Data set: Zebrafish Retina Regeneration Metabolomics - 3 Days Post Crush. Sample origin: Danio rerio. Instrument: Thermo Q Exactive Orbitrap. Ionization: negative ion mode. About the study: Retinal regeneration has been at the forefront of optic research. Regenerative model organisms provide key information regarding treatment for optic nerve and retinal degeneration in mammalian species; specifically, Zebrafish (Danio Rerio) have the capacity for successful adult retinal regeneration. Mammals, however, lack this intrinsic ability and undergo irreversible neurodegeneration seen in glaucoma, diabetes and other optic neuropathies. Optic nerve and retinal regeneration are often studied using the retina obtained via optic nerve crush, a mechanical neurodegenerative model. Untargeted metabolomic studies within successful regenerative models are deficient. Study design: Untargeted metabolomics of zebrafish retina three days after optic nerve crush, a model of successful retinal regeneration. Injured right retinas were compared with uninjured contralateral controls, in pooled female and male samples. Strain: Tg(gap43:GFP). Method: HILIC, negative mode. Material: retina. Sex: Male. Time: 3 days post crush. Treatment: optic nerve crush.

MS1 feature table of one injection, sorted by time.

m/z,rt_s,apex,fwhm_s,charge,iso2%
395.097,201,1.5e5,7,-,-
181.071,202,7.6e5,10,-,-
121.050,202,3.8e5,14,-,-
121.040,202,2.2e5,14,-,-
251.955,202,1.5e5,12,-,-
162.933,202,1.3e5,6,-,-
274.968,203,1.7e5,13,-,-
134.864,204,1.1e6,5,-,-
151.028,204,5.4e5,10,-,-
220.065,204,3.0e5,9,-,-
277.156,204,1.9e5,10,-,-
285.127,204,1.5e5,8,-,-
234.098,204,1.3e5,10,-,-
135.030,205,1.3e6,14,-,-
214.022,205,6.5e5,13,-,-
268.963,205,3.4e5,12,-,-
310.973,205,3.0e5,14,-,-
151.020,205,1.5e5,15,-,-
259.113,205,1.3e5,15,-,-
176.843,205,1.1e5,20,-,-
248.971,205,1.0e5,13,-,-
275.010,205,1.0e5,13,-,-
316.891,206,5.3e5,25,-,-
290.945,206,2.8e5,13,-,-
151.039,206,2.2e5,5,-,-
268.997,206,1.3e5,10,-,-
101.060,207,1.7e6,43,-,-
303.060,207,1.1e6,10,-,-
247.015,207,8.8e5,14,-,-
136.891,207,8.7e5,10,-,-
157.036,207,6.9e5,13,-,-
187.002,207,5.5e5,13,-,-
108.019,207,4.4e5,14,-,-
99.925,207,3.6e5,36,-,-
251.952,207,3.4e5,13,-,-
233.029,207,3.3e5,14,-,-
121.040,207,2.3e5,16,-,-
248.957,207,1.6e5,13,-,-
230.952,207,1.2e5,9,-,-
236.004,207,1.1e5,14,-,-
232.950,207,1.0e5,14,-,-
152.022,208,1.6e6,13,1,-
229.049,208,1.4e6,12,1,34
208.985,208,1.2e6,13,1,31
325.042,208,9.2e5,10,1,-
236.079,208,2.9e5,17,-,-
173.007,208,1.7e5,12,-,-
364.982,208,1.5e5,9,-,-
249.003,208,1.5e5,10,-,-
258.025,208,1.1e5,10,-,-
193.071,209,8.6e5,9,1,-
248.925,209,2.8e5,13,-,-
239.077,209,2.7e5,12,-,-
261.025,209,1.9e5,12,-,-
189.000,209,1.6e5,14,-,-
317.891,209,1.1e5,22,-,-
279.898,209,1.0e5,13,-,-
138.987,210,6.2e5,7,-,-
292.998,210,2.8e5,10,-,-
330.052,210,2.6e5,10,-,-
210.063,210,2.1e5,10,-,-
342.088,210,1.6e5,13,-,-
134.894,211,1.6e6,4,-,-
129.091,211,4.1e5,44,-,-
167.836,211,2.8e5,8,-,-
312.970,211,2.0e5,13,-,-
180.052,212,6.7e5,7,-,-
98.024,212,3.0e5,44,-,-
99.008,212,1.6e5,8,-,-
180.013,212,1.2e5,15,-,-
188.092,212,1.2e5,12,-,-
289.980,212,1.0e5,19,-,-
155.873,213,2.5e5,25,-,-
178.815,213,1.7e5,16,-,-
176.817,213,1.4e5,15,-,-
134.894,214,1.0e6,7,-,-
176.038,214,2.4e5,10,-,-
236.919,214,1.0e5,20,-,-
318.052,215,5.5e5,13,1,-
169.011,215,1.8e5,16,-,-
110.035,215,1.4e5,10,-,-
175.041,215,1.3e5,21,-,-
315.894,215,1.0e5,22,-,-
104.020,216,6.3e5,8,-,-
524.279,216,1.6e5,3,-,-
224.004,216,1.6e5,17,-,-
253.020,216,1.1e5,23,-,-
105.016,217,1.9e6,7,-,-
180.956,217,2.8e5,17,-,-
336.899,217,2.2e5,12,-,-
205.942,217,2.0e5,18,-,-
160.931,217,1.4e5,18,-,-
238.913,218,2.1e6,21,-,-
232.925,218,3.3e5,14,-,-
276.932,218,2.1e5,12,-,-
141.928,218,1.5e5,16,-,-
182.955,218,1.4e5,17,-,-
236.971,218,1.4e5,31,-,-
161.935,219,2.2e6,24,1,-
204.942,219,2.0e6,18,-,-
138.987,219,1.1e6,12,-,-
121.030,219,9.0e5,21,-,-
142.924,219,5.2e5,23,-,-
237.917,219,4.8e5,17,-,-
234.976,219,4.0e5,32,-,-
179.038,219,2.6e5,47,-,-
137.990,219,2.6e5,13,-,-
310.903,219,2.0e5,13,-,-
258.922,219,1.8e5,10,-,-
127.000,219,1.7e5,42,-,-
145.050,220,1.9e6,13,1,-
411.109,220,9.2e5,12,1,33
203.946,220,8.4e5,17,-,-
435.153,220,8.1e5,5,1,-
104.020,220,7.8e5,7,-,-
255.089,220,7.3e5,5,1,-
375.132,220,6.8e5,6,1,-
239.913,220,3.6e5,20,-,-
157.944,220,2.2e5,24,-,-
282.920,220,1.6e5,13,-,-
165.038,220,1.3e5,14,-,-
542.157,220,1.3e5,7,-,-
163.987,220,1.2e5,10,-,-
302.929,220,1.2e5,12,-,-
136.966,220,1.0e5,18,-,-
167.836,222,7.3e5,13,-,-
265.944,222,7.2e5,8,-,-
169.833,222,6.0e5,12,-,-
235.974,222,3.2e5,43,-,-
226.083,222,3.2e5,8,-,-
156.912,222,2.7e5,12,-,-
171.831,222,2.5e5,14,-,-
286.105,222,1.3e5,8,-,-
112.921,222,1.0e5,12,-,-
294.889,222,1.0e5,6,-,-
105.016,223,1.8e6,5,-,-
216.854,223,8.7e5,24,-,-
277.156,223,4.8e5,6,-,-
164.983,223,2.5e5,13,-,-
330.920,223,2.3e5,15,-,-
116.971,223,2.0e5,19,-,-
217.854,223,1.8e5,26,-,-
120.034,223,1.8e5,20,-,-
333.044,223,1.3e5,6,-,-
171.830,223,1.1e5,17,-,-
158.910,223,1.1e5,10,-,-
173.829,223,1.0e5,13,-,-
157.872,223,1.0e5,16,-,-
200.960,224,7.2e5,7,1,38
355.026,224,1.7e5,8,-,-
332.917,224,1.0e5,16,-,-
140.993,225,7.8e5,7,1,31
223.977,225,7.5e5,5,-,-
153.868,225,6.7e5,5,-,-
626.348,225,5.3e5,5,1,-
195.906,225,4.6e5,22,1,-
155.865,225,4.3e5,4,-,-
169.833,225,3.6e5,5,-,-
139.997,225,3.4e5,8,-,-
262.061,225,3.3e5,6,-,-
150.886,225,3.2e5,5,-,-
199.964,225,3.2e5,8,-,-
152.883,225,2.8e5,5,-,-
263.950,225,2.8e5,19,-,-
225.974,225,2.7e5,5,-,-
167.017,225,2.0e5,16,-,-
168.041,225,1.9e5,9,-,-
192.911,225,1.9e5,22,-,-
79.956,225,1.8e5,17,-,-
660.263,225,1.5e5,4,-,-
158.082,225,1.3e5,15,-,-
197.808,225,1.1e5,4,-,-
194.068,225,1.1e5,9,-,-
264.058,225,1.1e5,4,-,-
194.032,225,1.0e5,31,-,-
254.992,225,1.0e5,32,-,-
154.880,225,1.0e5,4,-,-
94.924,226,1.4e6,26,-,-
602.303,226,1.3e6,7,1,28
580.452,226,1.9e5,6,-,-
192.052,226,1.7e5,8,-,-
208.047,226,1.5e5,6,-,-
275.104,226,1.5e5,4,-,-
150.888,226,1.2e5,27,-,-
320.063,226,1.2e5,10,-,-
154.061,227,1.2e6,18,1,-
130.956,227,8.7e5,17,-,-
123.901,227,2.9e5,31,-,-
194.049,227,2.9e5,8,-,-
96.921,227,2.3e5,18,-,-
576.288,227,2.0e5,7,1,41
108.901,227,2.0e5,19,-,-
138.859,228,2.6e5,24,-,-
125.899,228,1.2e5,31,-,-
164.839,229,2.0e6,8,-,-
136.862,229,1.6e6,23,-,-
235.059,229,7.9e5,7,1,-
283.069,229,3.8e5,8,1,-
180.859,229,1.6e5,18,-,-
147.066,229,1.5e5,24,-,-
198.809,229,1.3e5,12,-,-
177.860,229,1.2e5,17,-,-
132.899,230,1.1e6,9,-,-
441.081,230,2.3e5,24,-,-
193.813,230,1.6e5,10,-,-
191.816,230,1.5e5,10,-,-
178.858,230,1.2e5,18,-,-
140.975,235,9.1e5,8,-,-
195.976,235,7.0e5,8,-,-
132.899,236,1.0e6,5,-,-
277.156,236,9.6e5,7,1,-
142.972,236,8.6e5,13,-,-
313.133,236,2.6e5,7,-,-
355.985,236,1.3e5,9,-,-
327.486,236,1.1e5,6,-,-
94.989,237,1.2e6,9,-,-
135.030,237,7.6e5,4,-,-
139.984,237,6.5e5,3,-,-
216.056,237,3.3e5,4,-,-
295.113,237,3.0e5,7,-,-
218.053,237,2.6e5,4,-,-
242.962,237,1.9e5,13,-,-
301.936,237,1.7e5,5,-,-
331.089,237,1.1e5,9,-,-
187.015,238,1.4e6,3,-,-
189.019,238,1.4e6,4,-,-
186.022,238,4.7e5,7,-,-
243.978,238,2.9e5,10,-,-
278.938,238,2.6e5,8,-,-
303.934,238,1.9e5,4,-,-
110.898,238,1.4e5,21,-,-
277.942,238,1.3e5,6,-,-
208.991,238,1.2e5,10,-,-
150.029,238,1.2e5,7,-,-
356.916,238,1.1e5,14,-,-
199.038,239,1.2e6,8,-,-
137.891,239,1.0e6,17,-,-
293.082,239,9.3e5,5,1,33
267.065,239,8.0e5,8,-,-
189.012,239,5.7e5,6,-,-
201.035,239,4.2e5,7,-,-
234.931,239,2.8e5,14,-,-
186.025,239,2.7e5,9,-,-
257.105,239,2.7e5,5,-,-
241.903,239,2.4e5,12,-,-
163.064,239,2.3e5,6,-,-
245.975,239,2.3e5,9,-,-
186.013,239,2.1e5,7,-,-
219.087,239,2.0e5,8,-,-
331.150,239,2.0e5,13,-,-
150.060,239,1.9e5,7,-,-
175.964,239,1.5e5,7,-,-
357.982,239,1.3e5,8,-,-
395.275,239,1.0e5,12,-,-
173.967,240,7.7e5,10,-,-
303.058,240,6.2e5,10,-,-
173.004,240,5.8e5,7,-,-
239.906,240,3.5e5,14,-,-
252.088,240,3.4e5,5,-,-
108.019,240,3.0e5,6,-,-
330.070,240,2.9e5,10,-,-
192.033,240,2.8e5,9,-,-
306.058,240,2.7e5,10,-,-
415.055,240,2.6e5,12,-,-
325.033,240,2.4e5,9,-,-
149.034,240,2.2e5,9,-,-
434.100,240,2.2e5,8,-,-
281.037,240,1.7e5,12,-,-
425.035,240,1.7e5,7,-,-
414.059,240,1.5e5,10,-,-
87.718,240,1.3e5,12,-,-
255.028,240,1.3e5,6,-,-
255.064,240,1.3e5,6,-,-
141.980,240,1.2e5,9,-,-
208.001,240,1.2e5,8,-,-
241.965,240,1.2e5,14,-,-
311.081,240,1.1e5,9,-,-
267.081,241,1.6e6,8,-,-
303.042,241,1.1e6,9,-,-
96.986,241,6.5e5,10,-,-
303.039,241,4.2e5,12,-,-
259.023,241,3.2e5,10,-,-
454.101,241,2.5e5,7,-,-
222.063,241,1.8e5,7,-,-
363.062,241,1.3e5,8,-,-
201.053,241,1.3e5,12,-,-
139.984,242,1.4e6,7,-,-
143.107,242,1.1e6,5,-,-
571.132,242,8.8e5,8,1,43
130.956,242,8.5e5,13,-,-
535.155,242,4.7e5,7,-,-
107.035,242,4.1e5,9,-,-
347.058,242,3.8e5,10,-,-
305.038,242,3.8e5,6,-,-
126.030,242,3.1e5,9,-,-
134.022,242,2.9e5,8,-,-
241.012,242,2.4e5,10,-,-
199.954,242,2.2e5,10,-,-
337.069,242,2.2e5,5,-,-
177.041,242,1.7e5,9,-,-
329.047,242,1.7e5,10,-,-
223.993,242,1.6e5,5,-,-
180.066,242,1.5e5,5,-,-
87.722,242,1.5e5,6,-,-
327.136,242,1.4e5,6,-,-
166.036,242,1.1e5,10,-,-
258.054,244,1.7e6,5,1,34
150.045,244,1.3e6,5,1,41
279.149,244,1.2e6,5,1,25
364.126,244,8.8e5,8,1,-
306.045,244,8.8e5,9,1,-
302.067,244,6.5e5,10,1,45
189.013,244,6.3e5,4,-,-
150.046,244,4.6e5,9,-,-
75.763,244,4.3e5,9,-,-
164.021,244,4.1e5,7,-,-
241.119,244,4.0e5,5,-,-
156.030,244,3.5e5,6,-,-
182.032,244,3.5e5,7,-,-
393.279,244,3.5e5,12,-,-
188.056,244,3.4e5,6,-,-
170.082,244,3.1e5,9,-,-
266.090,244,2.3e5,6,-,-
150.049,244,1.9e5,5,-,-
301.092,244,1.4e5,7,-,-
76.262,244,1.3e5,9,-,-
138.987,244,1.3e5,13,-,-
277.096,244,1.1e5,5,-,-
789.462,244,1.1e5,10,-,-
208.934,245,1.8e6,10,-,-
198.954,245,1.6e6,13,-,-
252.942,245,1.4e6,13,-,-
164.837,245,1.2e6,4,-,-
181.050,245,8.2e5,7,-,-
254.939,245,6.7e5,12,-,-
329.153,245,4.3e5,13,-,-
251.946,245,4.3e5,12,-,-
183.006,245,4.2e5,13,-,-
330.920,245,3.8e5,13,1,42
312.909,245,1.8e5,12,-,-
168.836,245,1.7e5,12,-,-
349.055,245,1.7e5,8,-,-
275.036,245,1.4e5,13,-,-
276.932,245,1.3e5,14,-,-
347.000,245,1.3e5,7,-,-
346.061,245,1.2e5,10,-,-
87.720,245,1.2e5,9,-,-
217.028,245,1.2e5,7,-,-
132.899,246,2.0e6,15,-,-
178.037,246,7.1e5,5,-,-
210.931,246,6.6e5,10,-,-
407.025,246,5.7e5,7,-,-
267.084,246,5.5e5,7,-,-
293.071,246,5.4e5,10,-,-
197.958,246,4.2e5,12,-,-
99.925,246,3.8e5,8,-,-
138.889,246,3.6e5,15,-,-
261.128,246,3.6e5,6,-,-
543.141,246,2.6e5,5,-,-
209.934,246,2.5e5,6,-,-
253.020,246,2.4e5,13,-,-
297.105,246,2.3e5,5,-,-
253.942,246,2.1e5,14,-,-
409.022,246,2.1e5,8,-,-
259.130,246,2.0e5,6,-,-
292.074,246,2.0e5,12,-,-
173.039,246,1.8e5,6,-,-
303.934,246,1.8e5,4,-,-
406.028,246,1.7e5,7,-,-
276.978,246,1.7e5,10,-,-
371.048,246,1.7e5,12,-,-
329.923,246,1.4e5,13,-,-
449.025,246,1.2e5,9,-,-
367.000,246,1.1e5,9,-,-
329.483,247,2.9e5,14,-,-
162.022,247,2.3e5,9,-,-
144.869,247,2.2e5,15,-,-
108.919,247,2.0e5,12,-,-
381.488,247,1.3e5,14,-,-
327.487,247,1.3e5,9,-,-
839.340,247,1.2e5,5,-,-
382.487,247,1.2e5,8,-,-
110.916,247,1.1e5,9,-,-
267.028,247,1.0e5,5,-,-
302.982,247,1.0e5,9,-,-
140.975,248,1.2e6,10,-,-
87.971,248,8.5e5,13,-,-
193.979,248,7.4e5,12,-,-
89.969,248,6.0e5,12,-,-
197.973,248,5.0e5,13,-,-
144.969,248,3.9e5,12,-,-
123.948,248,3.3e5,12,-,-
125.945,248,3.2e5,12,-,-
74.939,248,3.1e5,7,-,-
248.980,248,3.1e5,15,-,-
328.485,248,2.6e5,8,-,-
356.984,248,2.6e5,5,-,-
301.983,248,2.4e5,14,-,-
330.482,248,2.3e5,14,-,-
303.980,248,2.2e5,18,-,-
